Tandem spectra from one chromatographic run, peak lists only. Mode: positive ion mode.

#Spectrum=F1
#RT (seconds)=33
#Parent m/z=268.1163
M/Z | I %
--- | ---
133.048 | 3
136.062 | 100
137.045 | 42

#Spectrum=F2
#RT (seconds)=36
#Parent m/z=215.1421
M/Z | I %
--- | ---
76.019 | 3
97.065 | 5
109.062 | 3
110.974 | 4
112.038 | 4
117.074 | 5
138.067 | 4
138.103 | 4
142.047 | 4
150.057 | 5
150.105 | 6
152.074 | 3
155.069 | 4
160.087 | 4
167.090 | 4
168.083 | 6
170.121 | 4
178.055 | 5
186.109 | 4
192.109 | 4
198.078 | 9
215.138 | 100

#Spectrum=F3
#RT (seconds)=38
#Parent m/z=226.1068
M/Z | I %
--- | ---
83.046 | 5
84.947 | 6
86.055 | 8
101.058 | 25
108.045 | 20
114.054 | 9
114.969 | 5
125.078 | 5
126.051 | 13
134.069 | 6
156.960 | 8
160.973 | 9
161.056 | 7
169.078 | 10
192.059 | 7
192.143 | 6
204.143 | 8
207.049 | 8
209.043 | 8
209.077 | 6
211.139 | 6
226.105 | 100

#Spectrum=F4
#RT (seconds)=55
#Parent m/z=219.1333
M/Z | I %
--- | ---
84.043 | 6
84.965 | 10
86.100 | 10
116.072 | 9
130.052 | 11
132.101 | 57
141.909 | 8
157.051 | 7
158.066 | 9
164.085 | 7
172.152 | 9
173.053 | 6
173.129 | 81
174.027 | 8
186.936 | 6
187.059 | 6
199.997 | 6
201.124 | 9
202.109 | 7
203.097 | 7
209.036 | 7
219.135 | 100

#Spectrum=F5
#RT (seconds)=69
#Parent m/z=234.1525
M/Z | I %
--- | ---
86.093 | 23
112.051 | 12
124.110 | 15
132.098 | 100
155.088 | 15
164.969 | 18
175.117 | 12
177.981 | 12
178.964 | 11
187.032 | 12
187.088 | 14
187.142 | 53
205.950 | 14
210.021 | 17
214.036 | 12
215.117 | 16
215.140 | 30
216.136 | 21
217.135 | 13
234.154 | 40

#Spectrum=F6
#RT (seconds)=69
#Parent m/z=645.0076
M/Z | I %
--- | ---
135.038 | 38
143.001 | 33
221.085 | 29
236.064 | 20
273.032 | 28
307.665 | 30
378.377 | 50
387.059 | 26
401.051 | 22
438.907 | 32
445.272 | 22
500.595 | 30
554.960 | 23
560.519 | 22
566.180 | 35
567.846 | 28
571.114 | 29
579.115 | 27
593.732 | 29
602.586 | 23
645.005 | 100

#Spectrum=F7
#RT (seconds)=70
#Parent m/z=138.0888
M/Z | I %
--- | ---
96.994 | 6
110.062 | 5
116.966 | 7
120.079 | 6
126.044 | 6
138.090 | 100

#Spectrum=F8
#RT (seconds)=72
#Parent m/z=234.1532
M/Z | I %
--- | ---
86.095 | 16
112.989 | 8
126.125 | 8
132.101 | 100
136.075 | 9
167.942 | 10
187.147 | 49
188.149 | 18
205.012 | 5
212.958 | 7
214.156 | 6
215.139 | 40
216.138 | 8
223.036 | 11
224.127 | 7

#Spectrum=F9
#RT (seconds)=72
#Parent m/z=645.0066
M/Z | I %
--- | ---
176.048 | 71
183.007 | 63
277.047 | 48
329.048 | 48
333.143 | 50
351.171 | 48
357.230 | 71
359.994 | 56
399.082 | 46
418.057 | 44
430.013 | 50
442.036 | 65
446.047 | 54
472.926 | 58
521.016 | 69
523.544 | 63
538.484 | 100
571.814 | 54
595.240 | 75
615.134 | 48
638.981 | 46
645.010 | 96

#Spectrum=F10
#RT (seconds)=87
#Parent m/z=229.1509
M/Z | I %
--- | ---
117.067 | 79
120.044 | 55
121.062 | 55
130.085 | 52
132.005 | 48
138.091 | 76
141.018 | 55
157.059 | 64
159.968 | 88
164.112 | 88
169.916 | 60
179.052 | 79
181.947 | 55
184.086 | 48
184.970 | 57
197.059 | 55
201.092 | 55
204.969 | 100
206.137 | 88
209.999 | 57
223.035 | 55
227.070 | 55

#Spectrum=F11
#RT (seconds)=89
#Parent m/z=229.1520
M/Z | I %
--- | ---
86.095 | 6
118.928 | 9
132.097 | 6
133.074 | 6
141.961 | 7
148.058 | 6
152.073 | 6
158.932 | 4
163.947 | 6
164.102 | 5
167.064 | 7
173.011 | 5
181.950 | 5
182.077 | 7
183.144 | 9
184.974 | 8
186.974 | 5
194.971 | 7
204.968 | 10
210.035 | 9
210.109 | 6
229.154 | 100

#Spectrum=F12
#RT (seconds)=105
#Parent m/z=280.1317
M/Z | I %
--- | ---
90.058 | 12
114.053 | 8
119.047 | 33
120.083 | 10
121.068 | 10
121.083 | 7
136.075 | 100
137.080 | 13
145.074 | 7
189.015 | 8
193.108 | 9
199.140 | 8
207.124 | 7
207.150 | 8
234.116 | 7
235.142 | 13
248.126 | 9
253.072 | 7
261.153 | 8
263.099 | 12
264.097 | 10
264.118 | 8

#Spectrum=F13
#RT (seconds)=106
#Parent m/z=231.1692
M/Z | I %
--- | ---
84.046 | 7
86.096 | 100
86.959 | 6
112.934 | 6
116.069 | 8
128.110 | 8
142.996 | 11
175.919 | 6
176.942 | 9
177.093 | 11
178.072 | 6
184.114 | 6
185.159 | 8
203.093 | 8
208.015 | 11
210.043 | 12
213.925 | 8
222.132 | 14
229.151 | 7
231.171 | 60

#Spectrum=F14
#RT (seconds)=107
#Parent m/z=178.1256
M/Z | I %
--- | ---
91.053 | 5
102.969 | 7
110.073 | 6
114.947 | 4
119.047 | 20
131.003 | 5
145.047 | 7
164.037 | 6
168.037 | 5
178.123 | 100

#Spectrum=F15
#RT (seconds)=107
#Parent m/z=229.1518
M/Z | I %
--- | ---
84.082 | 32
86.095 | 100
120.081 | 17
164.073 | 14
164.105 | 12
164.145 | 17
166.029 | 23
170.026 | 16
170.945 | 13
172.099 | 16
174.091 | 17
180.089 | 12
180.109 | 9
186.953 | 12
186.997 | 9
189.044 | 12
200.155 | 19
205.013 | 13
210.127 | 15
211.025 | 13
211.044 | 12

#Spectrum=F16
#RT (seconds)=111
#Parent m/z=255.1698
M/Z | I %
--- | ---
111.103 | 10
112.041 | 10
112.109 | 10
121.069 | 11
124.076 | 18
129.101 | 10
136.039 | 9
140.015 | 9
152.077 | 12
154.086 | 16
155.061 | 11
167.098 | 15
178.041 | 10
178.100 | 9
185.130 | 9
210.986 | 11
211.084 | 10
227.994 | 11
236.086 | 12
236.940 | 12
252.916 | 9
255.172 | 100

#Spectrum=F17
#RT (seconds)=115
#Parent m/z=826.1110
M/Z | I %
--- | ---
146.066 | 7
188.072 | 20
205.094 | 22
206.106 | 11
259.105 | 6
262.913 | 6
322.141 | 7
330.075 | 6
411.973 | 6
413.983 | 8
433.024 | 7
444.990 | 7
445.664 | 7
470.175 | 6
483.169 | 7
486.530 | 8
495.125 | 7
622.026 | 100
623.023 | 9
685.000 | 6
728.132 | 6
824.377 | 7

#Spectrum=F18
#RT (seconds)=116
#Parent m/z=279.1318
M/Z | I %
--- | ---
85.085 | 9
91.055 | 10
116.070 | 45
120.012 | 9
128.068 | 9
129.099 | 9
136.076 | 100
137.081 | 16
156.103 | 9
157.066 | 13
200.064 | 16
212.097 | 8
232.115 | 12
234.126 | 9
238.004 | 9
246.079 | 7
248.095 | 8
259.073 | 9
262.069 | 9
273.077 | 9
275.065 | 8
277.196 | 8

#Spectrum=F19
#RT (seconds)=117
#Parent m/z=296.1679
M/Z | I %
--- | ---
86.095 | 16
116.074 | 10
119.059 | 9
124.075 | 9
136.055 | 10
139.087 | 11
143.056 | 9
155.082 | 12
155.111 | 11
158.137 | 8
174.054 | 10
178.087 | 10
232.125 | 10
243.140 | 12
255.013 | 9
262.027 | 10
263.154 | 12
266.127 | 9
275.931 | 10
276.133 | 15
277.121 | 10
296.169 | 100

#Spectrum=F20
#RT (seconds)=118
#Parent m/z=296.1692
M/Z | I %
--- | ---
84.085 | 9
136.077 | 14
138.053 | 16
151.083 | 11
162.056 | 14
172.044 | 10
179.080 | 9
180.061 | 9
186.086 | 11
197.057 | 9
219.133 | 11
230.130 | 10
231.109 | 15
235.114 | 10
242.051 | 10
249.140 | 9
250.104 | 13
251.993 | 10
279.068 | 9
279.129 | 29
280.146 | 13
296.170 | 100

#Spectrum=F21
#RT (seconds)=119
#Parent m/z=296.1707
M/Z | I %
--- | ---
96.046 | 23
103.039 | 21
112.083 | 10
117.036 | 12
120.079 | 20
129.100 | 10
136.081 | 19
165.889 | 13
169.983 | 17
171.089 | 13
181.084 | 16
193.120 | 11
194.084 | 13
217.131 | 16
228.175 | 11
243.817 | 12
251.105 | 16
256.129 | 12
277.139 | 19
279.142 | 12
285.146 | 11
296.170 | 100

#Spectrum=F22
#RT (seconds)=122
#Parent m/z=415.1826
M/Z | I %
--- | ---
121.098 | 10
125.072 | 11
139.089 | 11
161.077 | 11
176.119 | 9
178.059 | 11
186.100 | 11
215.143 | 26
227.125 | 11
247.130 | 11
249.073 | 11
259.135 | 15
263.109 | 11
270.100 | 10
319.015 | 14
329.128 | 11
335.105 | 10
353.179 | 51
378.193 | 15
413.170 | 10
413.197 | 14
415.183 | 100

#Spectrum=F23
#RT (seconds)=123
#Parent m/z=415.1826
M/Z | I %
--- | ---
84.046 | 6
86.097 | 6
105.075 | 6
116.071 | 6
129.104 | 5
187.108 | 9
204.096 | 8
215.132 | 6
230.074 | 8
316.161 | 5
319.023 | 5
322.033 | 5
323.669 | 8
334.085 | 5
335.101 | 6
371.195 | 6
384.672 | 6
387.215 | 6
395.107 | 6
410.148 | 5
413.222 | 6
415.183 | 100

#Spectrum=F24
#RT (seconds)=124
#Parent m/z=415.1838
M/Z | I %
--- | ---
95.059 | 5
169.055 | 5
195.057 | 4
195.127 | 5
210.085 | 5
215.138 | 7
261.141 | 4
263.101 | 4
263.145 | 7
281.163 | 8
317.167 | 6
318.061 | 4
325.153 | 8
330.182 | 5
335.111 | 7
353.177 | 11
354.189 | 5
371.200 | 5
378.025 | 4
397.163 | 4
413.142 | 6
415.183 | 100

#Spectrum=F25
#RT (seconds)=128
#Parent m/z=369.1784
M/Z | I %
--- | ---
81.086 | 9
86.060 | 13
107.075 | 7
114.060 | 6
120.077 | 6
129.061 | 7
134.096 | 8
138.056 | 7
157.105 | 6
195.114 | 8
197.136 | 7
215.123 | 6
233.132 | 6
241.118 | 6
262.114 | 8
276.144 | 6
306.127 | 7
307.177 | 11
325.191 | 11
355.219 | 6
367.138 | 8
369.179 | 100

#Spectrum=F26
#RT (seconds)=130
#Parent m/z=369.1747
M/Z | I %
--- | ---
86.096 | 11
111.055 | 7
112.024 | 8
130.085 | 15
137.059 | 7
142.052 | 7
156.078 | 7
184.113 | 9
187.109 | 16
189.112 | 14
221.090 | 9
221.113 | 8
237.127 | 9
240.090 | 8
267.106 | 8
309.160 | 9
311.058 | 8
352.069 | 8
352.195 | 9
358.010 | 7
367.152 | 14
369.177 | 100

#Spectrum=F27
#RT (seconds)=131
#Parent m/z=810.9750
M/Z | I %
--- | ---
110.057 | 7
126.052 | 23
128.072 | 19
138.055 | 61
144.070 | 6
168.067 | 25
170.081 | 74
171.084 | 7
186.079 | 8
188.090 | 100
189.097 | 11
200.051 | 9
204.086 | 13
218.067 | 33
219.072 | 6
387.142 | 7
405.151 | 14
407.157 | 7
421.150 | 14
422.150 | 6
608.229 | 33
609.231 | 17

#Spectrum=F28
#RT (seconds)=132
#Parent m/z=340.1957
M/Z | I %
--- | ---
114.063 | 12
121.052 | 7
122.058 | 14
140.004 | 7
156.016 | 7
156.078 | 7
161.104 | 7
163.124 | 7
168.100 | 7
199.084 | 7
212.086 | 14
224.109 | 7
260.148 | 8
282.185 | 8
288.093 | 8
301.175 | 7
317.033 | 7
320.164 | 8
321.132 | 10
322.121 | 10
338.158 | 9
340.194 | 100

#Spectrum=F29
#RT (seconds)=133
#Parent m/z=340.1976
M/Z | I %
--- | ---
84.042 | 5
102.052 | 5
106.047 | 6
119.058 | 5
157.061 | 6
158.093 | 7
161.077 | 5
195.094 | 5
198.073 | 7
207.095 | 5
239.097 | 8
261.129 | 7
288.116 | 6
291.145 | 6
293.112 | 5
294.197 | 5
296.116 | 5
310.101 | 5
321.096 | 8
324.155 | 5
338.136 | 9
340.197 | 100

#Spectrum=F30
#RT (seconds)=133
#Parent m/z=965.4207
M/Z | I %
--- | ---
126.054 | 9
144.066 | 8
167.073 | 5
186.077 | 13
187.079 | 5
198.071 | 6
204.087 | 69
205.090 | 17
216.090 | 15
234.096 | 23
252.110 | 6
326.042 | 7
350.141 | 12
387.168 | 8
429.171 | 7
455.190 | 100
456.189 | 14
457.188 | 7
461.193 | 9
493.256 | 8
714.310 | 11
965.418 | 39

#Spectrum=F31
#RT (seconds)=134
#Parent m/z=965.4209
M/Z | I %
--- | ---
126.054 | 10
138.053 | 7
144.065 | 11
168.062 | 6
179.064 | 5
186.076 | 23
204.087 | 76
205.090 | 17
234.097 | 29
291.118 | 6
303.137 | 6
350.144 | 9
351.149 | 6
429.171 | 10
443.191 | 8
455.127 | 6
455.186 | 100
456.190 | 21
457.189 | 13
511.240 | 9
714.313 | 15
965.415 | 31

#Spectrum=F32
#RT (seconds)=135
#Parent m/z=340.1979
M/Z | I %
--- | ---
103.034 | 11
103.064 | 8
111.041 | 7
120.079 | 12
122.029 | 8
136.071 | 17
145.070 | 12
150.053 | 7
170.088 | 10
173.096 | 13
182.084 | 18
193.097 | 9
194.156 | 7
207.112 | 10
214.115 | 7
216.101 | 7
241.132 | 7
303.728 | 9
323.653 | 7
329.662 | 8
338.163 | 7
340.197 | 100

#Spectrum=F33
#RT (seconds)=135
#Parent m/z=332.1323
M/Z | I %
--- | ---
101.075 | 8
118.089 | 10
120.085 | 8
129.110 | 15
130.076 | 6
132.056 | 6
136.073 | 11
140.077 | 7
227.175 | 10
245.106 | 7
258.113 | 9
269.145 | 7
274.118 | 27
285.108 | 7
294.107 | 7
307.834 | 7
315.105 | 7
315.138 | 12
315.176 | 7
330.052 | 7
330.189 | 9
332.131 | 100

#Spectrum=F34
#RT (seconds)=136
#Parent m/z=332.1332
M/Z | I %
--- | ---
84.041 | 6
84.081 | 10
86.094 | 5
151.104 | 5
157.076 | 5
166.089 | 14
169.109 | 5
171.088 | 7
187.149 | 6
189.007 | 5
211.088 | 5
242.150 | 6
271.076 | 5
274.114 | 5
294.019 | 6
297.088 | 7
315.087 | 6
317.115 | 9
322.141 | 6
330.102 | 6
330.205 | 5
332.133 | 100

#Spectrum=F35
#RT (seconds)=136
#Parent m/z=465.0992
M/Z | I %
--- | ---
113.064 | 5
149.078 | 5
150.093 | 6
156.080 | 5
166.107 | 5
195.066 | 5
219.139 | 9
233.097 | 6
235.103 | 8
243.133 | 6
253.037 | 8
287.132 | 6
301.118 | 5
307.151 | 5
317.155 | 9
358.721 | 6
371.097 | 5
373.143 | 10
385.145 | 100
386.147 | 12
445.192 | 5
465.101 | 24

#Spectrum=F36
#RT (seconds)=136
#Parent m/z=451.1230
M/Z | I %
--- | ---
84.080 | 7
91.057 | 9
117.070 | 14
122.074 | 10
124.086 | 10
146.064 | 8
147.112 | 16
154.048 | 11
163.085 | 10
163.119 | 8
169.050 | 8
192.071 | 8
196.099 | 13
232.976 | 9
272.167 | 11
290.931 | 8
331.171 | 23
353.175 | 12
391.207 | 9
435.186 | 17
449.215 | 16
451.120 | 100

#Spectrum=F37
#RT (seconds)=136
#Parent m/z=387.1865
M/Z | I %
--- | ---
84.080 | 5
86.097 | 7
145.055 | 9
147.073 | 5
166.095 | 9
168.116 | 10
170.028 | 6
187.072 | 9
187.107 | 5
203.134 | 6
207.121 | 9
292.068 | 6
297.121 | 8
297.159 | 10
341.150 | 6
343.225 | 8
356.671 | 6
358.659 | 6
368.152 | 7
385.171 | 7
385.258 | 5
387.188 | 100

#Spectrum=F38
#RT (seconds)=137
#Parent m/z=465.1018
M/Z | I %
--- | ---
127.995 | 3
136.076 | 3
214.084 | 3
251.096 | 3
267.101 | 3
345.151 | 4
349.160 | 3
363.694 | 3
368.650 | 3
383.109 | 3
385.093 | 5
385.144 | 100
386.146 | 11
387.147 | 4
434.217 | 4
445.195 | 4
450.196 | 3
462.157 | 5
463.158 | 4
463.187 | 6
463.224 | 5
465.102 | 46

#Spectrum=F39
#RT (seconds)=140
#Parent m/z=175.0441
M/Z | I %
--- | ---
86.019 | 1
98.014 | 1
107.020 | 1
111.017 | 1
113.028 | 1
114.972 | 1
115.011 | 1
117.034 | 1
120.026 | 1
124.028 | 1
126.046 | 3
132.978 | 1
133.034 | 4
137.038 | 1
142.038 | 1
146.041 | 12
150.988 | 1
155.046 | 31
161.048 | 1
162.079 | 1
169.002 | 1
175.043 | 100

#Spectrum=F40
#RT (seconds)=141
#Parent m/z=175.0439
M/Z | I %
--- | ---
89.961 | 1
113.036 | 2
114.964 | 1
115.007 | 1
117.036 | 1
120.024 | 2
122.043 | 1
126.045 | 6
129.035 | 1
132.981 | 1
133.033 | 8
134.033 | 1
135.050 | 1
142.039 | 3
146.041 | 17
155.047 | 24
159.078 | 1
161.049 | 2
163.029 | 1
169.000 | 1
170.057 | 1
175.044 | 100

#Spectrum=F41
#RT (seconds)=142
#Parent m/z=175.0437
M/Z | I %
--- | ---
83.019 | 1
98.016 | 1
107.018 | 1
111.064 | 1
113.035 | 2
114.969 | 1
120.025 | 2
124.026 | 1
126.043 | 5
133.017 | 6
133.033 | 8
135.048 | 2
136.149 | 1
137.036 | 1
142.039 | 2
143.007 | 1
146.041 | 16
146.136 | 1
150.989 | 1
155.045 | 22
164.038 | 1
175.044 | 100

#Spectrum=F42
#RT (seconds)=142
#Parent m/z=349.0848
M/Z | I %
--- | ---
145.018 | 2
157.034 | 2
163.026 | 2
175.043 | 2
177.041 | 4
189.046 | 2
195.057 | 3
201.046 | 2
203.052 | 2
205.038 | 2
207.055 | 3
221.067 | 11
233.095 | 2
239.081 | 2
239.112 | 2
265.059 | 2
265.089 | 2
291.077 | 8
292.086 | 2
305.103 | 2
347.169 | 3
349.085 | 100

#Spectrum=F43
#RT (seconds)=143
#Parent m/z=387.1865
M/Z | I %
--- | ---
127.072 | 4
156.075 | 5
177.137 | 3
179.079 | 3
190.135 | 3
193.114 | 3
199.149 | 4
207.121 | 6
212.112 | 4
228.086 | 5
251.084 | 3
251.153 | 3
275.127 | 4
297.155 | 14
298.165 | 5
300.196 | 4
305.670 | 4
339.183 | 5
352.224 | 5
385.230 | 15
385.354 | 4
387.190 | 100

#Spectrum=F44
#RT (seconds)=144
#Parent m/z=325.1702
M/Z | I %
--- | ---
86.095 | 4
96.046 | 3
101.057 | 3
103.040 | 17
103.074 | 4
116.067 | 3
147.066 | 6
161.096 | 5
163.082 | 3
189.104 | 3
191.092 | 8
205.113 | 3
207.113 | 38
225.122 | 4
246.078 | 3
262.125 | 3
265.127 | 14
278.096 | 3
283.147 | 3
289.105 | 3
311.132 | 3
325.174 | 100

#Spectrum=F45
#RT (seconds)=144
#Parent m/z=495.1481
M/Z | I %
--- | ---
86.095 | 8
89.104 | 5
119.055 | 4
120.084 | 5
122.060 | 4
169.082 | 5
182.077 | 5
184.087 | 4
196.101 | 4
213.021 | 4
227.128 | 5
272.086 | 4
345.199 | 5
366.158 | 5
375.202 | 4
376.203 | 4
389.243 | 4
429.177 | 5
435.217 | 5
471.191 | 4
493.378 | 4
495.147 | 100

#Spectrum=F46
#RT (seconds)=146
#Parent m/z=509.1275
M/Z | I %
--- | ---
361.187 | 3
429.171 | 100
430.174 | 20
431.178 | 5
509.130 | 33

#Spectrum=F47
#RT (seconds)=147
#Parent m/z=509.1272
M/Z | I %
--- | ---
249.126 | 2
361.185 | 2
389.179 | 3
429.111 | 2
429.171 | 100
430.174 | 18
431.172 | 4
509.128 | 51

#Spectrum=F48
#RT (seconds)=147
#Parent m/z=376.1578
M/Z | I %
--- | ---
123.057 | 2
222.105 | 2
235.062 | 2
239.154 | 2
241.995 | 2
244.127 | 2
248.059 | 2
261.086 | 2
267.124 | 2
274.118 | 2
275.129 | 2
293.141 | 2
297.010 | 4
313.096 | 3
318.151 | 13
319.155 | 3
331.142 | 2
333.039 | 7
333.143 | 2
358.135 | 2
365.147 | 2
376.159 | 100

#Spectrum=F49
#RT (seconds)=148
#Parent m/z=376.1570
M/Z | I %
--- | ---
99.078 | 4
129.105 | 5
136.070 | 6
195.068 | 4
200.141 | 5
214.061 | 4
219.222 | 4
229.113 | 5
242.058 | 6
250.990 | 5
274.117 | 9
275.110 | 4
277.094 | 5
288.130 | 5
318.155 | 7
333.027 | 11
341.137 | 6
343.171 | 4
356.174 | 5
374.156 | 5
374.180 | 5
376.154 | 100

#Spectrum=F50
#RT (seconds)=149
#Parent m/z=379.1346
M/Z | I %
--- | ---
261.130 | 3
319.136 | 22
320.139 | 2
377.142 | 100
379.136 | 17

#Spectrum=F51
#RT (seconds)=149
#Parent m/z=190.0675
M/Z | I %
--- | ---
97.063 | 2
105.016 | 3
126.044 | 7
129.071 | 2
132.958 | 2
139.052 | 13
139.982 | 3
144.957 | 2
145.017 | 2
146.041 | 6
148.055 | 13
155.049 | 3
161.065 | 41
164.025 | 2
167.973 | 3
177.050 | 2
187.063 | 3
190.068 | 100

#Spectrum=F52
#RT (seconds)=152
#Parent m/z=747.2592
M/Z | I %
--- | ---
221.070 | 2
251.078 | 2
335.103 | 10
355.156 | 2
392.186 | 3
393.107 | 100
394.110 | 14
395.109 | 5
399.126 | 3

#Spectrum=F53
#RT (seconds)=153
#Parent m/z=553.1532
M/Z | I %
--- | ---
328.176 | 3
453.210 | 3
473.198 | 100
474.205 | 29
475.204 | 2
553.157 | 40

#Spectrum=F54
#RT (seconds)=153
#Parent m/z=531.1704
M/Z | I %
--- | ---
133.083 | 2
203.088 | 3
219.076 | 3
321.056 | 2
393.211 | 13
394.210 | 2
401.241 | 3
437.235 | 16
438.230 | 3
451.216 | 100
452.217 | 18
453.222 | 4
513.182 | 2
529.283 | 2

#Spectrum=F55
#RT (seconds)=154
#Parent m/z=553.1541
M/Z | I %
--- | ---
473.196 | 100
474.200 | 21
475.207 | 4
553.155 | 46

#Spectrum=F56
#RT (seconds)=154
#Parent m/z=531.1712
M/Z | I %
--- | ---
393.212 | 13
437.241 | 9
451.216 | 100
452.219 | 17
453.220 | 4

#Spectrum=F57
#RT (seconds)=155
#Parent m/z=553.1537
M/Z | I %
--- | ---
116.070 | 2
473.196 | 100
474.196 | 13
475.206 | 5
553.155 | 43

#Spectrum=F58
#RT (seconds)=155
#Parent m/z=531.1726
M/Z | I %
--- | ---
83.046 | 2
150.062 | 3
174.077 | 3
181.036 | 2
181.088 | 3
203.107 | 5
215.140 | 6
217.156 | 4
225.747 | 3
294.115 | 3
323.144 | 2
330.072 | 2
358.138 | 3
385.239 | 3
387.936 | 3
389.070 | 3
393.209 | 13
437.234 | 4
451.215 | 100
452.221 | 22
453.212 | 8
529.291 | 4

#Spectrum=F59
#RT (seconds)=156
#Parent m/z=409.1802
M/Z | I %
--- | ---
349.183 | 11
407.189 | 100
409.185 | 15

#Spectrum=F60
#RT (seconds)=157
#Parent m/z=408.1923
M/Z | I %
--- | ---
349.183 | 49
350.188 | 8
408.193 | 100

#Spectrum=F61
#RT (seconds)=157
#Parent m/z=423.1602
M/Z | I %
--- | ---
103.059 | 1
163.029 | 2
164.068 | 1
189.040 | 2
207.054 | 5
222.114 | 1
233.072 | 4
248.057 | 1
251.085 | 2
257.096 | 1
295.165 | 1
305.166 | 2
341.148 | 1
363.162 | 5
364.163 | 3
365.144 | 1
365.164 | 1
387.134 | 1
406.169 | 1
421.127 | 3
421.167 | 31
423.162 | 100

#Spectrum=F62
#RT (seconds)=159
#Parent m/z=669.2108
M/Z | I %
--- | ---
103.039 | 17
147.065 | 6
156.011 | 47
157.014 | 3
191.092 | 4
235.117 | 5
271.032 | 100
272.034 | 13
273.029 | 8
279.144 | 3
353.180 | 14
354.183 | 3
399.186 | 63
400.190 | 10
401.192 | 2

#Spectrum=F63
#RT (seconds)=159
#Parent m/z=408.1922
M/Z | I %
--- | ---
349.183 | 53
350.188 | 8
408.192 | 100

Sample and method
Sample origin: Homo sapiens
MS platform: maXis impact HD
Material: stool (fecal swab)
Extract: 90% ethanol-water
Method: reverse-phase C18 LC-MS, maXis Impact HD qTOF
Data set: American Gut Phase 1 - Metabolomics
